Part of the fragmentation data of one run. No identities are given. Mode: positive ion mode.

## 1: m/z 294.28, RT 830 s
73.57 : 15; 83.03 : 6
87.45 : 5; 87.46 : 3
87.47 : 10; 87.49 : 2
87.50 : 4; 89.92 : 2
115.98 : 2; 133.94 : 2
196.73 : 9; 196.77 : 9
196.81 : 34; 196.86 : 4
196.89 : 10; 202.24 : 15
202.33 : 57; 202.41 : 14
209.72 : 3; 221.83 : 100
252.23 : 2; 294.29 : 49

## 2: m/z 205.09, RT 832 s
55.46 : 29; 73.58 : 29
83.04 : 10; 87.43 : 4
87.45 : 7; 87.47 : 20
87.50 : 8; 114.57 : 4
118.43 : 4; 141.88 : 5
183.94 : 5; 184.16 : 6
196.73 : 17; 196.76 : 13
196.78 : 7; 196.81 : 55
196.86 : 9; 196.89 : 17
196.97 : 6; 202.24 : 25
202.32 : 100; 202.41 : 27

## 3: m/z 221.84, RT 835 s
56.97 : 2; 67.86 : 2
73.58 : 14; 76.26 : 3
83.03 : 6; 87.45 : 4
87.47 : 10; 89.92 : 2
90.22 : 4; 140.97 : 2
162.07 : 2; 173.92 : 2
181.33 : 2; 183.95 : 3
196.74 : 10; 196.82 : 32
196.90 : 12; 196.98 : 3
201.98 : 3; 202.24 : 15
202.33 : 58; 221.84 : 100

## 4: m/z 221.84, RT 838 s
72.63 : 3; 73.57 : 15
78.92 : 2; 83.03 : 5
87.48 : 10; 87.50 : 5
89.92 : 3; 120.23 : 2
129.16 : 2; 153.86 : 2
183.44 : 2; 184.17 : 4
196.74 : 10; 196.82 : 34
196.90 : 9; 196.97 : 3
202.33 : 58; 221.46 : 2
221.84 : 100

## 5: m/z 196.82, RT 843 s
55.46 : 48; 73.56 : 16
73.57 : 38; 73.58 : 10
82.78 : 7; 83.04 : 16
87.45 : 13; 87.47 : 28
87.49 : 10; 87.50 : 16
95.15 : 9; 128.80 : 7
132.05 : 8; 150.14 : 7
150.62 : 7; 153.04 : 7
184.17 : 14; 196.74 : 34
196.77 : 20; 196.82 : 100
196.86 : 16; 196.90 : 28

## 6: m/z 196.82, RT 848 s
55.46 : 46; 69.13 : 7
73.56 : 14; 73.56 : 41
73.57 : 11; 83.04 : 18
87.45 : 12; 87.46 : 9
87.47 : 28; 87.50 : 14
87.75 : 9; 89.92 : 10
101.69 : 7; 139.12 : 7
139.46 : 8; 182.79 : 7
185.72 : 7; 196.73 : 33
196.77 : 21; 196.79 : 7
196.81 : 100; 196.90 : 28

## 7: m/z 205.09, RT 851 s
55.46 : 27; 73.55 : 5
73.56 : 7; 73.57 : 24
83.03 : 12; 85.00 : 4
87.45 : 8; 87.47 : 17
87.50 : 8; 102.77 : 4
122.65 : 4; 144.89 : 4
184.09 : 7; 196.74 : 17
196.77 : 13; 196.82 : 62
196.84 : 8; 196.86 : 10
196.90 : 18; 202.24 : 28
202.32 : 100; 202.41 : 27

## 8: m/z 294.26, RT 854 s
70.02 : 2; 72.55 : 3
83.04 : 7; 87.45 : 4
87.47 : 9; 87.50 : 5
90.23 : 3; 124.78 : 2
137.70 : 2; 153.02 : 2
184.10 : 3; 196.69 : 4
196.74 : 12; 196.82 : 35
196.90 : 9; 196.98 : 3
202.24 : 15; 202.33 : 56
202.41 : 15; 221.83 : 100
237.24 : 2; 294.25 : 45

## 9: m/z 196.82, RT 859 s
55.46 : 53; 69.92 : 8
73.57 : 49; 83.04 : 14
85.40 : 9; 87.45 : 15
87.47 : 24; 87.50 : 12
89.90 : 9; 89.92 : 12
90.22 : 10; 152.01 : 8
180.16 : 8; 183.95 : 8
184.09 : 12; 196.66 : 10
196.74 : 37; 196.77 : 23
196.82 : 100; 196.85 : 16
196.87 : 22; 196.90 : 32

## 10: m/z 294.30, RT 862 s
73.57 : 7; 73.57 : 14
83.04 : 5; 87.47 : 9
87.49 : 4; 87.50 : 5
89.92 : 3; 183.94 : 3
184.16 : 3; 196.74 : 11
196.77 : 7; 196.82 : 34
196.86 : 4; 196.90 : 9
202.24 : 14; 202.33 : 56
202.41 : 16; 221.81 : 4
221.83 : 100; 221.86 : 3
294.26 : 9; 294.29 : 47

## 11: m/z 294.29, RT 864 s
73.57 : 16; 83.04 : 6
87.45 : 5; 87.48 : 9
87.50 : 5; 87.52 : 3
89.92 : 3; 184.16 : 3
196.69 : 3; 196.74 : 9
196.77 : 7; 196.82 : 33
196.87 : 5; 196.90 : 10
202.24 : 13; 202.33 : 57
202.41 : 15; 221.84 : 100
221.88 : 3; 294.24 : 6
294.29 : 47; 294.34 : 6

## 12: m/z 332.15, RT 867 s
87.45 : 5; 87.47 : 10
87.50 : 4; 184.09 : 4
184.16 : 3; 196.74 : 10
196.77 : 8; 196.79 : 3
196.82 : 33; 196.84 : 3
196.86 : 6; 196.90 : 9
196.91 : 3; 202.25 : 16
202.33 : 57; 202.41 : 15
202.50 : 3; 221.84 : 100
294.23 : 3; 294.28 : 47
313.24 : 4; 332.15 : 18

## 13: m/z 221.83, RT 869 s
73.57 : 14; 83.04 : 5
86.94 : 2; 87.45 : 6
87.48 : 10; 89.93 : 3
99.74 : 2; 122.84 : 2
143.55 : 3; 153.86 : 2
179.18 : 2; 183.51 : 3
184.09 : 4; 196.74 : 10
196.82 : 35; 196.90 : 11
202.25 : 13; 202.33 : 59
202.41 : 16; 221.83 : 100

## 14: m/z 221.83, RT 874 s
59.69 : 3; 60.94 : 2
73.56 : 14; 83.04 : 5
87.47 : 10; 87.50 : 5
89.92 : 3; 112.58 : 3
183.73 : 3; 184.16 : 4
196.73 : 10; 196.81 : 34
196.89 : 11; 202.24 : 15
202.33 : 58; 221.83 : 100

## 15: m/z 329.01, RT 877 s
83.04 : 5; 87.45 : 3
87.47 : 8; 87.50 : 5
98.98 : 8; 174.99 : 5
176.99 : 4; 196.74 : 9
196.77 : 7; 196.82 : 33
196.86 : 7; 196.90 : 11
202.24 : 17; 202.33 : 57
202.38 : 4; 202.41 : 14
221.80 : 4; 221.83 : 100
221.86 : 3; 253.00 : 6
294.29 : 44; 313.24 : 4

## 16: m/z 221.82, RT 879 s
51.34 : 3; 62.44 : 3
73.57 : 15; 83.04 : 7
87.46 : 3; 87.47 : 10
87.50 : 5; 89.92 : 3
140.97 : 3; 183.94 : 3
184.16 : 3; 196.69 : 3
196.73 : 11; 196.77 : 6
196.82 : 35; 196.86 : 7
196.90 : 9; 196.97 : 3
202.25 : 15; 202.33 : 58
202.41 : 15; 221.82 : 100

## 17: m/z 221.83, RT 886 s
57.25 : 2; 62.01 : 2
72.26 : 2; 73.57 : 17
75.37 : 2; 83.04 : 6
87.45 : 4; 87.47 : 8
89.93 : 3; 105.87 : 2
107.45 : 2; 116.57 : 2
140.96 : 3; 183.94 : 3
184.15 : 4; 196.73 : 12
196.81 : 34; 196.89 : 10
202.33 : 55; 221.83 : 100

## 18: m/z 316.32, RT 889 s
83.04 : 7; 87.45 : 5
87.46 : 3; 87.47 : 10
87.50 : 5; 87.52 : 3
184.07 : 3; 184.15 : 3
196.73 : 10; 196.76 : 8
196.81 : 34; 196.86 : 5
196.89 : 10; 202.25 : 16
202.33 : 58; 202.42 : 14
221.83 : 100; 221.87 : 3
221.90 : 3; 294.20 : 3
294.26 : 45; 313.24 : 3

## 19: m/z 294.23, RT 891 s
83.04 : 6; 87.45 : 5
87.46 : 3; 87.47 : 3
87.47 : 11; 87.50 : 4
89.92 : 3; 118.15 : 3
184.08 : 4; 184.22 : 3
196.74 : 10; 196.77 : 7
196.82 : 35; 196.90 : 12
196.98 : 3; 202.24 : 15
202.33 : 56; 202.41 : 16
221.83 : 100; 224.34 : 2
294.24 : 48; 294.27 : 12

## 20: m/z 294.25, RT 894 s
73.58 : 2; 83.04 : 5
87.45 : 5; 87.47 : 10
87.48 : 3; 87.49 : 3
140.96 : 3; 183.93 : 3
184.14 : 3; 196.73 : 11
196.77 : 7; 196.81 : 35
196.87 : 4; 196.90 : 10
202.24 : 15; 202.33 : 58
202.41 : 15; 221.83 : 100
294.22 : 4; 294.26 : 14
294.29 : 45; 294.37 : 3

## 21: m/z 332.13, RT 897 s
83.04 : 5; 86.83 : 2
87.47 : 9; 87.50 : 5
88.05 : 2; 89.92 : 4
126.04 : 2; 175.54 : 2
184.14 : 3; 196.74 : 11
196.82 : 34; 196.90 : 11
202.33 : 56; 221.82 : 100
294.29 : 42; 313.24 : 3
332.15 : 17

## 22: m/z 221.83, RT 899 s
54.20 : 2; 57.03 : 2
73.57 : 17; 83.04 : 5
87.45 : 5; 87.47 : 10
89.92 : 4; 90.11 : 2
122.96 : 3; 126.37 : 2
127.58 : 3; 134.45 : 3
173.52 : 2; 174.40 : 2
183.93 : 4; 196.74 : 10
196.82 : 35; 196.90 : 11
202.33 : 57; 202.41 : 16
212.17 : 2; 221.83 : 100

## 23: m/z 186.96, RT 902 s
50.55 : 16; 55.46 : 100
71.37 : 15; 73.58 : 98
82.18 : 15; 83.04 : 39
87.45 : 31; 87.47 : 66
87.49 : 20; 87.50 : 24
90.21 : 14; 105.93 : 27
107.13 : 15; 107.31 : 13
127.25 : 13; 128.95 : 71
135.47 : 13; 136.10 : 14
145.93 : 61; 183.78 : 17
184.15 : 25; 185.28 : 15

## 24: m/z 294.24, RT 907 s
73.56 : 3; 73.56 : 13
83.04 : 6; 87.45 : 6
87.47 : 10; 87.50 : 4
89.92 : 3; 90.21 : 4
184.14 : 4; 196.73 : 12
196.76 : 6; 196.81 : 34
196.86 : 4; 196.89 : 11
202.24 : 14; 202.28 : 3
202.33 : 58; 202.41 : 14
221.84 : 100; 294.20 : 4
294.25 : 41; 294.32 : 5

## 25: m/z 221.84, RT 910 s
71.95 : 2; 73.57 : 14
74.57 : 3; 79.00 : 2
83.04 : 7; 87.45 : 6
87.47 : 9; 89.92 : 3
95.66 : 2; 133.42 : 3
140.96 : 3; 182.40 : 3
184.15 : 3; 193.76 : 3
196.73 : 12; 196.81 : 34
196.89 : 12; 196.96 : 3
197.23 : 3; 202.24 : 17
202.33 : 57; 221.83 : 100

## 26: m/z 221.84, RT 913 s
60.92 : 2; 73.57 : 13
83.04 : 5; 87.45 : 6
87.48 : 8; 87.50 : 5
89.92 : 3; 90.76 : 3
110.49 : 2; 135.60 : 2
140.20 : 2; 180.70 : 3
183.15 : 2; 196.74 : 11
196.82 : 32; 196.90 : 10
197.78 : 2; 202.33 : 56
221.83 : 100

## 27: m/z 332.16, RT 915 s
83.04 : 6; 87.45 : 6
87.47 : 10; 87.50 : 5
89.92 : 4; 102.23 : 3
196.72 : 3; 196.74 : 10
196.77 : 7; 196.82 : 35
196.87 : 5; 196.90 : 10
196.98 : 3; 202.24 : 15
202.33 : 56; 202.41 : 15
202.50 : 3; 221.83 : 100
294.27 : 48; 294.30 : 11
313.24 : 4; 332.15 : 17

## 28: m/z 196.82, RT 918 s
55.46 : 49; 60.95 : 7
73.57 : 27; 83.04 : 19
87.45 : 12; 87.47 : 26
87.50 : 14; 89.92 : 9
98.12 : 6; 107.07 : 6
108.97 : 5; 145.93 : 6
147.88 : 7; 162.36 : 7
164.99 : 7; 171.56 : 9
173.44 : 7; 183.93 : 10
184.15 : 9; 196.74 : 30
196.82 : 100; 196.90 : 29

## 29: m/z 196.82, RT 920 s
55.46 : 53; 69.66 : 7
73.57 : 39; 78.39 : 8
83.04 : 19; 87.48 : 26
89.92 : 11; 102.54 : 8
138.44 : 10; 144.09 : 6
171.53 : 7; 181.70 : 7
196.74 : 38; 196.82 : 100
196.90 : 31; 197.16 : 8

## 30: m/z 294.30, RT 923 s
73.03 : 2; 73.58 : 15
83.03 : 7; 86.84 : 2
87.47 : 10; 87.50 : 5
89.92 : 3; 141.01 : 2
146.67 : 3; 147.94 : 2
184.07 : 3; 196.74 : 9
196.82 : 33; 196.90 : 11
202.24 : 14; 202.33 : 58
221.83 : 100; 236.59 : 3
248.98 : 2; 291.16 : 2
294.30 : 47

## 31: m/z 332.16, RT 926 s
83.04 : 6; 87.45 : 4
87.46 : 3; 87.47 : 9
87.50 : 6; 89.92 : 4
183.93 : 3; 196.74 : 12
196.77 : 9; 196.82 : 31
196.87 : 6; 196.90 : 10
202.25 : 14; 202.33 : 56
202.41 : 13; 221.81 : 3
221.84 : 100; 246.77 : 2
294.26 : 7; 294.29 : 46
313.24 : 4; 332.15 : 18

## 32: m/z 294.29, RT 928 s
73.58 : 9; 83.04 : 6
87.45 : 5; 87.48 : 10
87.50 : 5; 184.08 : 3
196.69 : 3; 196.74 : 10
196.77 : 7; 196.82 : 34
196.85 : 4; 196.87 : 7
196.90 : 10; 202.24 : 15
202.33 : 58; 202.39 : 3
202.41 : 15; 221.80 : 4
221.81 : 5; 221.83 : 100
294.28 : 26; 294.32 : 30

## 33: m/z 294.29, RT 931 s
73.57 : 17; 83.04 : 7
87.45 : 4; 87.48 : 9
87.50 : 6; 196.74 : 12
196.77 : 7; 196.82 : 34
196.87 : 5; 196.90 : 11
196.92 : 4; 202.25 : 15
202.33 : 58; 202.41 : 15
202.50 : 3; 221.83 : 100
294.17 : 3; 294.20 : 3
294.26 : 51; 294.29 : 6
294.32 : 3; 294.36 : 3

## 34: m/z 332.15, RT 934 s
83.04 : 6; 87.45 : 5
87.47 : 7; 87.49 : 3
87.50 : 4; 184.07 : 4
196.74 : 11; 196.77 : 8
196.82 : 33; 196.87 : 8
196.90 : 10; 196.98 : 3
202.24 : 15; 202.33 : 57
202.41 : 17; 221.80 : 3
221.81 : 3; 221.83 : 100
285.52 : 3; 294.30 : 47
313.24 : 3; 332.15 : 17

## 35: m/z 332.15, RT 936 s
83.04 : 8; 87.45 : 4
87.46 : 4; 87.47 : 10
87.50 : 4; 183.93 : 4
184.15 : 4; 196.74 : 10
196.77 : 8; 196.80 : 3
196.82 : 32; 196.86 : 6
196.90 : 10; 202.25 : 15
202.33 : 56; 202.41 : 16
221.81 : 7; 221.84 : 100
294.27 : 47; 294.34 : 3
313.24 : 3; 332.15 : 16

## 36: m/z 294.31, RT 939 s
72.01 : 3; 73.57 : 11
78.90 : 2; 80.45 : 2
83.04 : 6; 83.68 : 2
87.45 : 4; 87.48 : 10
89.92 : 3; 130.66 : 3
184.15 : 3; 196.69 : 4
196.74 : 10; 196.82 : 33
196.90 : 10; 202.33 : 58
221.82 : 100; 276.61 : 2
281.83 : 3; 294.29 : 39

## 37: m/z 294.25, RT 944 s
70.81 : 2; 71.09 : 2
73.16 : 2; 73.57 : 14
83.04 : 6; 87.45 : 5
87.48 : 11; 89.93 : 3
109.28 : 2; 125.77 : 2
184.08 : 3; 196.74 : 11
196.82 : 34; 196.90 : 11
202.25 : 14; 202.33 : 58
221.83 : 100; 229.71 : 3
250.60 : 3; 272.15 : 2
294.29 : 47

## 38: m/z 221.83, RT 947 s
73.57 : 13; 73.58 : 5
73.58 : 4; 83.04 : 7
87.45 : 4; 87.48 : 9
87.50 : 4; 89.92 : 3
132.80 : 3; 184.14 : 3
196.69 : 3; 196.74 : 11
196.77 : 7; 196.82 : 35
196.87 : 5; 196.90 : 11
201.98 : 3; 202.25 : 15
202.33 : 58; 202.41 : 15
221.84 : 100; 221.87 : 3

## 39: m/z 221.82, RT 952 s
60.81 : 3; 73.56 : 3
73.57 : 7; 73.57 : 10
73.57 : 10; 83.04 : 6
87.45 : 4; 87.47 : 10
87.50 : 4; 89.92 : 3
184.08 : 3; 184.15 : 3
196.74 : 12; 196.77 : 6
196.82 : 33; 196.87 : 5
196.90 : 10; 196.92 : 4
202.25 : 15; 202.33 : 59
202.41 : 14; 221.83 : 100

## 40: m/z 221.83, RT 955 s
52.94 : 2; 53.39 : 3
73.57 : 10; 74.10 : 2
83.04 : 6; 83.99 : 2
87.48 : 9; 87.50 : 4
89.92 : 4; 93.97 : 2
102.99 : 2; 110.12 : 2
183.43 : 4; 184.15 : 4
196.69 : 3; 196.74 : 10
196.82 : 32; 196.90 : 8
202.33 : 59; 221.83 : 100

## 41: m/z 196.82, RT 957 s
55.46 : 52; 73.56 : 10
73.57 : 41; 73.58 : 9
83.04 : 21; 87.45 : 17
87.46 : 11; 87.48 : 25
87.49 : 10; 87.50 : 15
89.93 : 11; 117.47 : 9
182.15 : 8; 184.15 : 10
196.67 : 8; 196.74 : 33
196.77 : 27; 196.82 : 100
196.87 : 14; 196.90 : 36
196.92 : 10; 196.96 : 8

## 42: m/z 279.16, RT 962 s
73.57 : 17; 83.04 : 7
87.45 : 5; 87.48 : 9
87.50 : 3; 140.96 : 3
149.02 : 42; 184.08 : 3
184.15 : 4; 196.69 : 3
196.74 : 10; 196.77 : 6
196.78 : 4; 196.82 : 33
196.87 : 3; 196.90 : 11
202.25 : 15; 202.33 : 59
202.41 : 14; 221.80 : 4
221.83 : 100; 221.86 : 4

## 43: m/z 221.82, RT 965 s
73.57 : 4; 73.58 : 15
83.04 : 5; 87.45 : 4
87.48 : 9; 87.50 : 4
89.92 : 3; 98.31 : 3
140.97 : 3; 184.16 : 4
196.74 : 11; 196.77 : 8
196.82 : 33; 196.84 : 4
196.87 : 5; 196.90 : 10
202.24 : 17; 202.29 : 3
202.33 : 57; 202.41 : 14
206.11 : 3; 221.82 : 100

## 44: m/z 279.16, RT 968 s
73.57 : 17; 76.17 : 3
83.04 : 6; 87.48 : 11
87.50 : 4; 89.92 : 3
92.54 : 2; 110.95 : 3
126.53 : 2; 141.01 : 3
149.02 : 36; 183.72 : 3
184.15 : 4; 186.14 : 2
196.34 : 2; 196.74 : 10
196.82 : 34; 196.90 : 11
202.25 : 17; 202.33 : 56
221.83 : 100; 254.57 : 2

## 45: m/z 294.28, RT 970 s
73.56 : 13; 83.04 : 6
87.45 : 5; 87.48 : 10
100.94 : 2; 107.41 : 2
111.38 : 2; 125.57 : 2
184.23 : 3; 193.49 : 3
196.74 : 10; 196.82 : 34
196.90 : 11; 202.33 : 58
221.83 : 100; 223.92 : 2
236.86 : 2; 294.25 : 39

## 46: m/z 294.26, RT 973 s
73.57 : 17; 74.70 : 3
83.04 : 5; 87.45 : 5
87.47 : 10; 87.50 : 6
89.92 : 3; 102.66 : 3
184.15 : 3; 196.74 : 10
196.77 : 7; 196.82 : 36
196.87 : 4; 196.90 : 11
202.25 : 15; 202.33 : 58
202.41 : 15; 221.83 : 100
221.86 : 5; 294.24 : 3
294.28 : 51; 294.32 : 4

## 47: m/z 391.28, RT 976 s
114.28 : 3; 149.02 : 15
167.03 : 4; 183.94 : 3
184.16 : 4; 196.74 : 11
196.77 : 8; 196.82 : 34
196.87 : 7; 196.90 : 11
202.25 : 15; 202.33 : 56
202.42 : 16; 221.83 : 100
221.85 : 3; 294.24 : 6
294.29 : 47; 294.33 : 7
313.24 : 3; 332.14 : 16
360.97 : 3; 362.12 : 3

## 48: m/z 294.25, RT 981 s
72.61 : 3; 73.58 : 13
83.04 : 5; 87.45 : 6
87.47 : 9; 120.39 : 2
122.40 : 3; 169.68 : 2
184.15 : 4; 196.74 : 11
196.82 : 34; 196.90 : 10
202.33 : 58; 204.84 : 2
218.32 : 3; 219.57 : 2
221.83 : 100; 294.30 : 43

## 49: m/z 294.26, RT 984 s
73.56 : 4; 73.56 : 17
83.04 : 6; 87.45 : 6
87.48 : 9; 87.50 : 5
196.69 : 3; 196.74 : 10
196.77 : 8; 196.79 : 4
196.82 : 34; 196.85 : 3
196.87 : 5; 196.90 : 11
202.16 : 3; 202.25 : 16
202.33 : 57; 202.41 : 15
221.81 : 4; 221.84 : 100
221.87 : 4; 294.25 : 50

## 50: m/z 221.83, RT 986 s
73.58 : 16; 83.03 : 5
87.45 : 4; 87.46 : 4
87.47 : 10; 87.49 : 3
87.50 : 3; 90.24 : 3
141.81 : 3; 183.36 : 3
184.15 : 3; 196.69 : 3
196.74 : 11; 196.77 : 8
196.82 : 33; 196.86 : 6
196.90 : 9; 196.98 : 4
202.25 : 16; 202.33 : 58
202.41 : 15; 221.83 : 100

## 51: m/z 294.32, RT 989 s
72.83 : 2; 73.58 : 17
74.36 : 3; 83.04 : 5
87.48 : 10; 90.90 : 2
96.56 : 2; 113.41 : 2
172.80 : 3; 176.91 : 2
184.15 : 2; 196.74 : 11
196.82 : 33; 196.90 : 11
202.33 : 60; 221.84 : 100
222.54 : 2; 245.50 : 2
268.09 : 2; 294.30 : 49

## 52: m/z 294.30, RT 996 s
73.57 : 5; 73.57 : 14
83.04 : 6; 87.45 : 6
87.47 : 11; 87.50 : 5
87.51 : 3; 89.93 : 3
184.15 : 3; 196.74 : 9
196.77 : 7; 196.82 : 35
196.87 : 4; 196.90 : 10
202.25 : 16; 202.33 : 57
202.42 : 14; 221.81 : 5
221.83 : 100; 294.26 : 9
294.30 : 47; 294.36 : 3

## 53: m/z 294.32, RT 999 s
73.57 : 3; 73.57 : 14
83.04 : 6; 87.45 : 5
87.46 : 5; 87.47 : 10
87.50 : 5; 184.14 : 3
196.69 : 3; 196.74 : 12
196.77 : 7; 196.82 : 32
196.87 : 6; 196.90 : 10
196.97 : 3; 202.25 : 14
202.33 : 57; 202.42 : 15
221.79 : 3; 221.83 : 100
294.26 : 6; 294.29 : 45

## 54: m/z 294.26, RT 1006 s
73.57 : 16; 83.04 : 6
84.85 : 2; 87.45 : 4
87.48 : 10; 87.50 : 5
88.07 : 2; 89.92 : 3
90.21 : 3; 92.44 : 3
103.76 : 3; 111.39 : 4
123.03 : 2; 123.90 : 2
196.74 : 11; 196.82 : 33
196.90 : 10; 202.33 : 59
202.41 : 15; 210.85 : 2
221.83 : 100; 294.26 : 47

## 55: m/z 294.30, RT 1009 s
73.57 : 17; 75.15 : 2
83.04 : 6; 85.17 : 2
87.48 : 9; 96.56 : 2
102.43 : 2; 128.13 : 2
160.17 : 2; 183.76 : 2
184.14 : 3; 184.48 : 2
196.74 : 11; 196.82 : 34
196.90 : 11; 202.33 : 59
221.83 : 100; 294.29 : 49

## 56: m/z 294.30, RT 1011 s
73.57 : 14; 75.13 : 2
77.25 : 2; 83.04 : 5
87.45 : 4; 87.48 : 9
102.74 : 3; 126.18 : 2
128.84 : 2; 140.15 : 2
141.27 : 2; 184.07 : 3
185.91 : 2; 196.74 : 10
196.82 : 33; 196.90 : 10
202.33 : 57; 221.83 : 100
250.59 : 2; 287.34 : 2
294.29 : 48

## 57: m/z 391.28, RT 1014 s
149.02 : 14; 167.03 : 3
196.66 : 4; 196.74 : 11
196.77 : 8; 196.82 : 34
196.84 : 4; 196.87 : 5
196.90 : 10; 202.24 : 16
202.33 : 57; 202.41 : 15
202.45 : 3; 221.83 : 100
248.96 : 3; 259.90 : 3
294.28 : 46; 294.34 : 3
313.24 : 4; 332.15 : 18
360.94 : 3; 362.12 : 3

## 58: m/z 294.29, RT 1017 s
83.04 : 6; 87.45 : 4
87.47 : 9; 87.50 : 4
89.93 : 3; 183.92 : 3
184.14 : 4; 196.74 : 11
196.77 : 7; 196.82 : 33
196.85 : 3; 196.87 : 5
196.90 : 10; 196.97 : 3
202.25 : 16; 202.33 : 56
202.42 : 16; 202.50 : 3
221.84 : 100; 294.27 : 15
294.30 : 43; 294.38 : 3

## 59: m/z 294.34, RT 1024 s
83.04 : 6; 87.45 : 6
87.48 : 10; 87.50 : 5
89.92 : 4; 105.16 : 3
184.07 : 3; 184.14 : 3
196.69 : 4; 196.74 : 11
196.77 : 9; 196.82 : 35
196.87 : 3; 196.90 : 11
196.92 : 4; 202.24 : 18
202.33 : 59; 202.41 : 17
221.81 : 3; 221.84 : 100
221.88 : 4; 294.32 : 47

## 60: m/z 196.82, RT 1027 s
53.00 : 6; 55.46 : 42
72.32 : 6; 73.58 : 39
73.58 : 16; 75.12 : 7
83.04 : 16; 85.00 : 6
87.45 : 11; 87.47 : 8
87.48 : 31; 87.50 : 12
87.52 : 7; 89.99 : 7
91.37 : 7; 141.01 : 7
184.14 : 9; 196.74 : 30
196.77 : 20; 196.82 : 100
196.87 : 13; 196.90 : 32

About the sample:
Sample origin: Streptomyces sp.
Strain: MA37
Method: HR-ESI-MS
Project: Legonoxamine B siderophore
